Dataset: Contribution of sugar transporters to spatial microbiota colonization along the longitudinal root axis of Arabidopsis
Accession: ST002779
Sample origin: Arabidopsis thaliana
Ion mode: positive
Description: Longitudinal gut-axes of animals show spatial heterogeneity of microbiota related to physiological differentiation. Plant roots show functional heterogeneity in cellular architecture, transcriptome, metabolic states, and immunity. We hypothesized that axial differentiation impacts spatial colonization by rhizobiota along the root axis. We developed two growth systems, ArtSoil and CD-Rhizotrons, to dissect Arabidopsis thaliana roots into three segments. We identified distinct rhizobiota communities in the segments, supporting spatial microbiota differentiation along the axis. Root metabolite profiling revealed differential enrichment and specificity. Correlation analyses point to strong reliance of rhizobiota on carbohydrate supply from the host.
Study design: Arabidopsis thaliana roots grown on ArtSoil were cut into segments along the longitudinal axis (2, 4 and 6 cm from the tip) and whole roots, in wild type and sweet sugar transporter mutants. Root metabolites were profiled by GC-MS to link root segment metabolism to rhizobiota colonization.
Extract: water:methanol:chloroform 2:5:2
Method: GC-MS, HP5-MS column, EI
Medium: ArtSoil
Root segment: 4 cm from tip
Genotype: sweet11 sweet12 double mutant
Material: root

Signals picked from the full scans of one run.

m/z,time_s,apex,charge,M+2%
95.1,938,1.5e4,-,-
187.1,938,1.5e4,-,-
81.1,938,1.4e4,-,-
243.1,938,1.4e4,1,12
159.1,938,1.3e4,1,10
143.0,938,1.2e4,-,-
134.0,938,1.1e4,-,-
229.1,938,1.0e4,-,-
111.1,938,8.6e3,-,-
257.2,938,8.4e3,-,-
189.1,956,1.3e4,-,-
259.1,956,2.4e4,1,13
159.0,960,2.5e4,1,-
258.1,960,7.0e4,-,-
243.1,960,2.1e4,1,8
103.0,965,1.5e4,-,-
319.1,965,9.6e3,1,30
205.1,966,1.7e4,-,-
73.1,966,5.8e4,-,-
217.1,966,5.0e4,-,-
218.1,966,1.5e4,-,-
129.0,966,9.8e3,-,-
361.2,966,3.6e4,1,17
204.1,966,2.6e4,-,-
191.0,966,8.7e3,1,15
191.1,974,5.4e4,1,9
204.1,974,2.3e4,-,-
305.1,975,1.2e5,1,15
217.1,975,1.1e5,1,10
73.1,975,7.1e4,1,-
318.1,975,6.1e4,-,-
265.1,975,2.7e4,1,15
319.1,975,2.6e4,-,-
133.0,975,1.4e4,-,-
129.0,975,1.4e4,-,-
103.0,975,1.2e4,-,-
320.1,975,1.2e4,-,-
433.2,975,9.6e3,-,-
367.2,975,9.5e3,1,25
432.2,975,1.1e4,-,-
221.1,975,1.4e4,1,16
355.1,976,2.0e4,1,26
281.0,976,1.2e4,1,18
314.3,1014,9.6e3,1,11
333.1,1018,9.4e3,1,18
357.2,1019,3.0e4,1,14
117.0,1023,4.4e5,1,4
132.0,1023,2.6e5,-,-
73.1,1023,2.3e5,1,-
129.0,1023,1.8e5,1,-
75.0,1023,1.8e5,1,8
145.1,1023,1.7e5,1,-
131.0,1023,6.7e4,-,-
201.1,1023,6.3e4,-,-
133.0,1023,5.8e4,-,-
69.1,1023,3.7e4,-,-
297.2,1023,3.3e4,1,-
83.1,1023,2.5e4,-,-
97.1,1023,2.4e4,-,-
116.0,1023,2.3e4,-,-
257.2,1023,2.2e4,1,7
185.1,1023,2.2e4,1,-
187.1,1023,2.1e4,-,-
95.1,1023,2.1e4,-,-
159.1,1023,1.8e4,1,10
81.1,1023,1.8e4,-,-
98.1,1023,1.7e4,-,-
134.0,1023,1.5e4,-,-
143.0,1023,1.5e4,-,-
111.1,1023,1.4e4,-,-
71.1,1023,1.3e4,-,-
67.0,1023,1.3e4,-,-
171.1,1023,1.2e4,1,-
271.2,1023,1.1e4,1,11
84.1,1023,1.1e4,-,-
85.1,1023,1.1e4,-,-
109.1,1023,9.5e3,-,-
105.0,1023,9.3e3,-,-
89.0,1023,8.9e3,-,-
61.0,1023,8.9e3,1,10
341.3,1023,5.9e5,1,7
356.3,1023,7.8e4,1,8
313.2,1023,3.7e4,1,-
243.1,1023,1.4e4,1,11
72.1,1023,1.1e4,-,-
241.1,1023,8.5e3,-,-
202.1,1024,1.5e4,-,-
227.0,1026,1.3e4,1,-
315.1,1026,1.0e4,1,28
211.0,1026,9.0e3,1,-
299.1,1026,1.8e4,1,16
414.2,1027,3.9e4,1,17
242.1,1027,1.5e4,-,-
156.1,1027,1.2e4,-,-
333.1,1032,1.0e4,1,20
429.1,1037,1.8e4,-,-
221.1,1037,1.4e4,1,15
281.0,1037,1.3e4,1,20
355.1,1038,1.9e4,1,27
430.1,1038,9.1e3,-,-
387.2,1075,1.6e4,1,19
299.1,1075,1.5e4,1,16
73.1,1094,3.5e4,-,-
221.1,1094,2.6e4,1,13
281.0,1094,2.6e4,1,21
429.1,1094,2.4e4,1,30
355.1,1094,2.2e4,-,-
503.2,1094,1.1e4,1,-
356.0,1094,9.7e3,-,-
318.1,1113,9.5e3,1,17
204.1,1141,9.6e3,-,-
361.2,1146,9.0e3,1,23
73.1,1148,3.9e4,1,-
295.1,1148,1.2e4,1,23
355.1,1148,5.2e4,1,24
221.1,1148,3.8e4,1,14
281.0,1148,3.7e4,1,19
429.1,1148,2.6e4,1,-
341.0,1148,1.2e4,1,23
503.1,1148,1.2e4,1,-
371.3,1160,8.7e3,1,10
186.1,1171,1.3e4,1,8
103.0,1197,4.1e4,1,9
361.2,1198,4.6e5,1,16
73.1,1198,1.6e5,1,-
217.1,1198,1.6e5,1,11
437.2,1198,7.2e4,1,22
221.1,1198,7.0e4,1,13
271.1,1198,5.7e4,1,12
169.1,1198,5.1e4,1,9
243.1,1198,3.5e4,1,-
129.0,1198,3.4e4,1,-
191.0,1198,2.9e4,1,15
451.2,1198,2.9e4,1,20
319.1,1198,2.8e4,-,-
295.1,1198,2.1e4,-,-
149.0,1198,1.9e4,1,8
204.1,1198,1.9e4,-,-
205.1,1198,1.6e4,-,-
133.0,1198,1.4e4,1,-
331.1,1198,1.4e4,1,-
131.0,1198,1.3e4,-,-
189.0,1198,1.2e4,-,-
117.0,1198,1.2e4,1,22
245.1,1198,1.1e4,1,-
257.1,1198,1.0e4,1,-
320.1,1198,1.0e4,-,-
229.1,1198,1.0e4,-,-
369.1,1198,9.6e3,1,26
231.1,1198,9.1e3,-,-
157.0,1198,8.6e3,1,-
355.1,1198,7.9e4,1,24
429.1,1198,6.1e4,1,30
281.0,1198,5.7e4,1,18
341.0,1198,1.8e4,1,24
503.1,1198,1.5e4,1,-
230.1,1198,1.4e4,-,-
267.0,1198,1.0e4,1,22
239.2,1201,1.1e4,1,-
239.2,1206,1.5e4,1,4
112.1,1234,9.3e3,-,-
70.1,1234,8.7e3,-,-
185.1,1235,3.2e4,1,3
204.1,1240,1.4e4,-,-
361.2,1240,1.2e4,1,17
217.1,1240,9.2e3,-,-
221.1,1244,7.2e4,1,12
267.0,1244,1.0e4,1,26
355.1,1244,7.3e4,1,23
281.0,1244,6.3e4,1,19
429.1,1244,6.0e4,1,28
73.1,1244,5.6e4,1,-
295.1,1244,2.4e4,-,-
503.2,1244,2.2e4,1,-
341.0,1244,1.9e4,1,26
369.1,1244,1.2e4,1,27
296.1,1244,8.7e3,-,-
267.2,1267,1.9e4,1,-
201.1,1267,9.7e3,1,-
201.1,1272,1.2e4,1,10
341.2,1272,1.0e4,1,-
267.2,1272,2.0e4,1,-
111.1,1272,8.4e3,-,-
355.1,1288,7.7e4,1,24
221.1,1288,7.5e4,1,13
281.0,1288,6.5e4,1,19
73.1,1288,5.5e4,1,-
429.1,1288,5.1e4,1,-
295.1,1288,2.5e4,1,19
431.1,1288,1.6e4,1,14
369.1,1288,1.2e4,-,-
503.1,1288,2.0e4,1,-
341.0,1288,2.0e4,1,28
267.0,1288,1.0e4,-,-
204.1,1297,1.1e4,-,-
217.1,1297,1.3e4,-,-
324.2,1317,2.3e4,1,12
217.1,1317,2.2e4,-,-
361.2,1317,2.0e4,1,15
103.0,1317,9.1e3,-,-
129.0,1317,8.8e3,-,-
204.1,1319,7.2e4,1,10
191.0,1319,1.8e4,1,-
221.1,1329,7.5e4,1,15
73.1,1329,5.6e4,1,-
327.0,1329,8.5e3,1,-
355.1,1329,8.0e4,1,24
281.0,1329,6.8e4,1,19
429.1,1329,5.5e4,1,30
295.1,1329,2.7e4,1,20
341.0,1329,2.1e4,1,25
369.1,1329,1.3e4,-,-
267.0,1329,1.2e4,1,-
503.2,1329,2.0e4,1,-
361.2,1331,9.4e3,1,21
221.1,1373,5.8e4,1,17
281.0,1373,5.6e4,1,19
355.1,1373,5.5e4,1,24
73.1,1373,4.5e4,-,-
295.1,1373,2.1e4,-,-
341.0,1373,1.6e4,1,-
369.1,1373,9.8e3,-,-
267.0,1373,9.6e3,1,-
429.1,1373,4.1e4,1,30
503.1,1373,1.4e4,1,-
129.1,1399,1.0e4,-,-
343.2,1399,8.9e3,1,-
83.1,1411,1.5e4,1,-
129.0,1411,1.2e4,-,-
255.2,1411,1.0e4,1,22
281.0,1422,5.5e4,1,20
431.1,1422,1.1e4,1,14
221.1,1422,5.9e4,1,15
355.1,1422,5.7e4,1,24
341.0,1422,1.7e4,1,-
503.2,1422,1.3e4,-,-
429.1,1422,3.6e4,1,-
295.1,1422,2.0e4,1,23
369.1,1422,1.0e4,-,-
85.1,1435,1.0e4,1,-
129.1,1435,5.7e4,-,-
145.1,1435,2.1e4,-,-
121.1,1435,2.1e4,-,-
95.1,1435,1.9e4,-,-
131.0,1435,1.8e4,-,-
255.2,1435,1.8e4,1,15
119.1,1435,1.7e4,-,-
107.1,1435,1.7e4,-,-
81.1,1435,1.5e4,-,-
109.1,1435,1.4e4,-,-
161.1,1435,1.4e4,-,-
217.1,1435,1.2e4,-,-
143.1,1435,1.1e4,-,-
130.0,1435,1.1e4,-,-
71.1,1435,1.0e4,-,-
97.1,1435,9.1e3,-,-
396.4,1435,5.7e4,1,7
357.3,1435,5.6e4,1,5
381.4,1435,2.5e4,1,8
486.5,1435,2.5e4,1,12
133.1,1435,1.9e4,-,-
356.3,1435,1.9e4,-,-
159.1,1435,1.5e4,-,-
105.1,1435,1.4e4,-,-
135.1,1435,1.4e4,-,-
275.3,1435,1.2e4,1,5
160.1,1435,1.1e4,-,-
163.1,1435,1.1e4,-,-
93.1,1435,1.0e4,-,-
120.1,1435,1.0e4,-,-
213.1,1435,1.0e4,-,-
91.0,1435,9.4e3,-,-
173.1,1435,9.0e3,-,-
221.1,1480,3.5e4,-,-
355.1,1480,3.2e4,1,23
429.1,1481,2.1e4,1,-
295.1,1481,1.2e4,-,-
221.1,1551,1.9e4,1,-
355.1,1551,1.7e4,1,26
429.1,1551,1.2e4,-,-
